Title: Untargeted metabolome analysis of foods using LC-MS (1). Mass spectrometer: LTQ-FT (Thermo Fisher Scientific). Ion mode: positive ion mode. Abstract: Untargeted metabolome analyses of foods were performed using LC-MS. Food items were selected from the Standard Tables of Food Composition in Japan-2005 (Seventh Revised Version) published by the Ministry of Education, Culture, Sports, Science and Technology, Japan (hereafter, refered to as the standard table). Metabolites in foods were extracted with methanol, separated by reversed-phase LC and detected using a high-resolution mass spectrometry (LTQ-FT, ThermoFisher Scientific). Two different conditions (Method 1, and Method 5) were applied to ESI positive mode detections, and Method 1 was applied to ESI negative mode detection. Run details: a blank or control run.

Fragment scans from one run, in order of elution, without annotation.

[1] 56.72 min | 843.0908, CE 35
<pre>
253.1146, 0.15
452.3070, 0.26
483.3370, 1.00
511.0626, 0.12
750.7277, 0.29
807.4308, 0.34
811.4360, 0.28
815.7791, 0.83
824.4907, 0.79
831.9819, 0.48
</pre>

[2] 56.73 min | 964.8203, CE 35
<pre>
441.0773, 0.39
802.5458, 0.16
818.0977, 0.40
866.2898, 0.07
946.2573, 1.00
</pre>

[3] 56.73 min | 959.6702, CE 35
<pre>
413.3534, 0.29
720.0969, 0.40
757.3304, 0.24
872.9301, 1.00
902.0235, 0.82
945.6048, 0.18
</pre>

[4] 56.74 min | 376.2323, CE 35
<pre>
128.8896, 0.05
136.8827, 0.14
194.8828, 0.07
199.0610, 0.10
207.2218, 0.06
241.1278, 0.12
254.2788, 0.09
254.9019, 0.07
265.2930, 0.05
279.1432, 0.11
287.0560, 0.20
291.2129, 0.10
295.1696, 0.05
323.1236, 0.17
326.7673, 0.28
327.3804, 0.11
340.7177, 0.88
341.3739, 0.31
345.2010, 0.16
358.2599, 0.44
359.0157, 1.00
367.3087, 0.30
</pre>

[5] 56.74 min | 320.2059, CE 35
<pre>
112.9831, 0.18
130.9761, 0.10
140.8883, 0.09
142.1889, 0.08
149.0802, 0.08
163.0392, 0.19
180.1667, 0.12
197.2546, 0.08
208.9393, 0.06
230.2388, 0.28
233.8602, 0.11
241.8931, 0.45
244.1353, 0.06
245.0000, 0.12
249.2169, 0.39
268.0944, 0.12
271.0461, 0.41
277.9034, 0.08
285.0004, 0.16
292.1893, 0.07
302.0126, 0.07
302.9905, 1.00
</pre>

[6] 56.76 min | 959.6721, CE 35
<pre>
486.2960, 0.27
668.3704, 0.60
679.8284, 1.00
913.1600, 0.30
932.1721, 0.39
</pre>

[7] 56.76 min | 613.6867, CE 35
<pre>
434.6926, 0.39
525.9195, 0.41
560.4052, 0.96
580.8887, 0.32
585.1672, 1.00
594.7056, 0.17
595.6331, 0.18
</pre>

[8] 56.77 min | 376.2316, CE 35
<pre>
155.0992, 0.08
166.7950, 0.08
170.9651, 0.20
212.8846, 0.11
214.9542, 0.08
243.1295, 0.20
245.1767, 0.18
246.9427, 0.15
249.0899, 0.07
265.1269, 0.06
298.9401, 0.12
301.9195, 0.11
305.1264, 0.10
313.0243, 0.27
322.8985, 0.10
327.1379, 1.00
329.8665, 0.19
331.2889, 0.13
340.2166, 0.32
341.1709, 0.91
352.6649, 0.06
359.1405, 0.62
</pre>

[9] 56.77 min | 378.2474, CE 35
<pre>
126.8463, 0.10
138.9003, 0.17
140.8474, 0.11
165.0332, 0.30
179.1866, 0.22
210.8110, 0.18
215.8278, 0.09
221.0882, 0.10
237.2123, 0.33
243.1753, 0.14
265.1771, 0.11
288.8729, 0.30
298.2200, 0.10
321.8850, 0.11
328.2066, 0.15
329.0916, 0.32
331.2042, 0.20
342.4184, 0.30
343.0610, 0.12
346.8100, 0.12
359.9742, 0.98
361.0017, 1.00
</pre>

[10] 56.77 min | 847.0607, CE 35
<pre>
250.1161, 0.65
663.1238, 0.20
744.1807, 0.66
753.4601, 0.87
760.5007, 0.12
783.8853, 0.77
828.2875, 0.66
829.4400, 1.00
</pre>

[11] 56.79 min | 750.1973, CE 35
<pre>
336.4009, 1.00
713.7000, 0.28
</pre>

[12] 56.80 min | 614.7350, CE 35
<pre>
430.3148, 0.10
446.0951, 0.11
448.7492, 0.53
483.0385, 0.64
497.8176, 0.19
499.1888, 0.45
500.7645, 0.55
508.1925, 0.43
551.0395, 0.15
569.1509, 0.23
577.9006, 0.24
596.1162, 1.00
612.7614, 0.20
</pre>

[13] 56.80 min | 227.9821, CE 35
<pre>
169.9795, 0.03
186.8879, 1.00
191.0955, 0.06
192.0802, 0.08
193.2197, 0.03
204.8462, 0.07
210.2366, 0.21
</pre>

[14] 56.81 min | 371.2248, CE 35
<pre>
147.0074, 0.04
238.0015, 0.04
259.1022, 0.10
280.3364, 0.05
325.2381, 0.05
327.9659, 0.05
329.9333, 0.05
335.3064, 0.24
342.9716, 0.07
353.3476, 1.00
</pre>

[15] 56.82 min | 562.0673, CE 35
<pre>
273.2576, 0.04
307.6681, 0.09
354.3383, 0.05
363.0659, 0.20
436.3790, 0.09
494.4480, 0.09
515.6065, 0.24
516.3624, 0.06
527.2188, 0.12
534.8099, 0.20
544.0870, 1.00
552.9973, 0.35
555.6011, 0.14
</pre>

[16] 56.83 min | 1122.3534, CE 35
<pre>
555.1111, 0.21
566.2441, 0.10
667.2949, 0.11
767.1174, 0.27
778.3118, 0.23
779.0610, 0.05
790.1655, 0.09
791.2634, 0.07
859.0831, 0.07
878.1742, 0.47
879.2278, 0.15
890.2233, 0.82
891.2030, 0.16
896.2115, 0.07
971.1647, 0.03
977.9188, 0.15
990.0547, 1.00
991.1659, 0.44
1086.2202, 0.13
1104.0519, 0.05
1107.3540, 0.05
1107.9663, 0.16
</pre>

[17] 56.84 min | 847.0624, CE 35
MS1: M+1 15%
<pre>
240.0154, 0.46
397.1339, 0.15
402.2674, 0.52
544.3736, 0.84
735.4728, 0.21
800.7598, 0.16
811.0954, 0.34
823.3225, 0.29
828.8787, 0.34
829.4865, 1.00
</pre>

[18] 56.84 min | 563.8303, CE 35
<pre>
163.0508, 0.05
187.0029, 0.11
242.9021, 0.12
366.0614, 0.09
369.2808, 0.10
389.3101, 0.20
392.0092, 0.24
399.3969, 0.17
419.3126, 0.16
429.3552, 0.09
438.2891, 0.25
441.2637, 0.06
517.1223, 0.26
518.0491, 0.09
519.4656, 0.33
522.3796, 0.25
528.3671, 0.13
536.0223, 0.10
545.5778, 1.00
546.3133, 0.11
547.3120, 0.11
554.2398, 0.06
</pre>

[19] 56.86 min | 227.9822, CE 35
<pre>
186.8935, 1.00
209.2238, 0.03
210.1642, 0.10
</pre>

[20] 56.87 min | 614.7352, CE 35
<pre>
351.8065, 0.72
538.4532, 0.44
596.0154, 1.00
</pre>

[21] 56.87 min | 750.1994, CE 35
<pre>
273.3089, 0.38
732.8879, 1.00
</pre>

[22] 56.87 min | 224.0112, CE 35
<pre>
182.8959, 1.00
200.7871, 0.08
206.1808, 0.06
207.1145, 0.19
</pre>

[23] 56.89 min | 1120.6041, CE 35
<pre>
366.7815, 1.00
486.0230, 0.28
571.2109, 0.91
1046.0397, 0.25
</pre>

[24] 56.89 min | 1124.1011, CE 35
<pre>
899.9862, 0.31
991.6820, 0.63
1005.8969, 0.27
1067.9708, 1.00
1105.9933, 0.34
</pre>

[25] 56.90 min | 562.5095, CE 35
<pre>
305.2476, 0.41
311.1981, 0.31
328.1295, 0.11
336.3121, 0.26
392.0244, 0.11
525.9553, 0.61
544.6711, 1.00
545.3345, 0.36
547.5159, 0.08
549.2302, 0.29
557.5971, 0.35
</pre>

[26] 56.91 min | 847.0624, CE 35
<pre>
247.0573, 0.53
464.0784, 0.50
718.5226, 0.82
760.1537, 1.00
778.8000, 0.50
800.2158, 0.15
810.3588, 0.23
</pre>

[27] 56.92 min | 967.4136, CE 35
<pre>
552.7796, 0.29
555.3594, 0.25
809.6700, 1.00
839.1700, 0.89
867.7355, 0.47
870.1052, 0.56
930.8901, 0.52
</pre>

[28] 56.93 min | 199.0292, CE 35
<pre>
71.9185, 0.09
80.9919, 0.37
83.0644, 0.09
96.1189, 0.09
96.9422, 0.29
100.0045, 0.15
100.8916, 0.04
106.9943, 0.27
110.9276, 0.11
124.9675, 0.05
126.0717, 0.08
128.0312, 0.23
136.9526, 0.15
138.1375, 0.05
139.0400, 0.06
145.1920, 0.04
154.9925, 0.06
157.0453, 0.23
157.9594, 0.41
162.9514, 0.21
170.0733, 0.05
181.0240, 1.00
</pre>

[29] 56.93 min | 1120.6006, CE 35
<pre>
878.6794, 1.00
889.9163, 0.62
990.2761, 0.69
1101.7295, 0.78
1103.0168, 0.63
</pre>

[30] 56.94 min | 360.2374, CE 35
<pre>
153.0982, 0.10
193.0815, 0.07
205.2427, 0.13
207.0903, 0.10
211.1746, 0.26
217.1960, 0.12
235.1325, 0.25
241.2130, 0.08
253.1214, 0.14
261.2660, 0.11
271.3284, 0.92
273.2493, 0.08
275.2235, 0.36
289.2851, 0.77
293.1879, 0.08
297.1863, 0.11
299.2782, 0.26
310.9949, 0.19
319.0596, 0.08
324.7753, 1.00
328.8406, 0.22
339.8214, 0.62
</pre>
